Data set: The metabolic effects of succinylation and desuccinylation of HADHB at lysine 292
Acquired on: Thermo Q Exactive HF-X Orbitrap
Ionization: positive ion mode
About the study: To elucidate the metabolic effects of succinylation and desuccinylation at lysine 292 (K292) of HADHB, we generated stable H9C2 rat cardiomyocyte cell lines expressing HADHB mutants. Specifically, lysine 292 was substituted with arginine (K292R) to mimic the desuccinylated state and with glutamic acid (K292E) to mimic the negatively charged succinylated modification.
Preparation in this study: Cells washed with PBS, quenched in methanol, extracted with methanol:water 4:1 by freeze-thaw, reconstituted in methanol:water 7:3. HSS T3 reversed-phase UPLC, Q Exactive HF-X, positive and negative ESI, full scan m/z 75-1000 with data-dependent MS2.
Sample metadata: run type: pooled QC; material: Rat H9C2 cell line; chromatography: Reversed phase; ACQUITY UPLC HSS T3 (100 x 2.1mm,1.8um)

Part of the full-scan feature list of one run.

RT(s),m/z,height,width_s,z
377,252.997,2.8e6,5,-
377,438.350,2.2e6,10,-
377,302.216,1.9e6,4,-
377,235.133,1.5e6,8,-
377,544.340,1.5e6,11,-
377,174.992,1.2e6,4,-
377,311.187,1.2e6,8,-
377,80.948,9.6e5,14,-
378,526.317,8.9e6,29,-
378,147.080,4.8e6,4,-
378,341.305,3.1e6,42,-
378,255.195,2.9e6,6,-
378,338.342,2.3e6,28,-
378,362.307,1.5e6,5,-
378,344.263,1.4e6,21,-
378,796.587,1.4e6,7,-
378,201.164,1.3e6,13,-
378,410.311,1.2e6,4,-
378,341.278,1.2e6,6,-
378,294.242,1.2e6,3,-
378,299.258,1.2e6,8,-
378,798.607,1.1e6,8,-
378,691.567,1.1e6,5,-
378,703.632,9.9e5,9,-
378,350.290,9.5e5,4,-
378,205.159,8.7e5,5,-
378,679.506,8.7e5,5,-
379,237.184,4.2e6,7,-
379,295.261,2.5e6,10,-
379,368.110,2.2e6,4,-
379,529.314,1.0e6,13,-
379,627.538,9.4e5,8,-
379,75.058,7.4e5,13,-
379,503.293,2.2e6,12,-
379,550.278,1.5e6,6,-
379,316.287,8.5e5,3,-
380,744.557,4.8e6,13,-
380,279.123,3.3e6,8,-
380,453.188,3.0e6,4,1
380,229.086,2.6e6,7,-
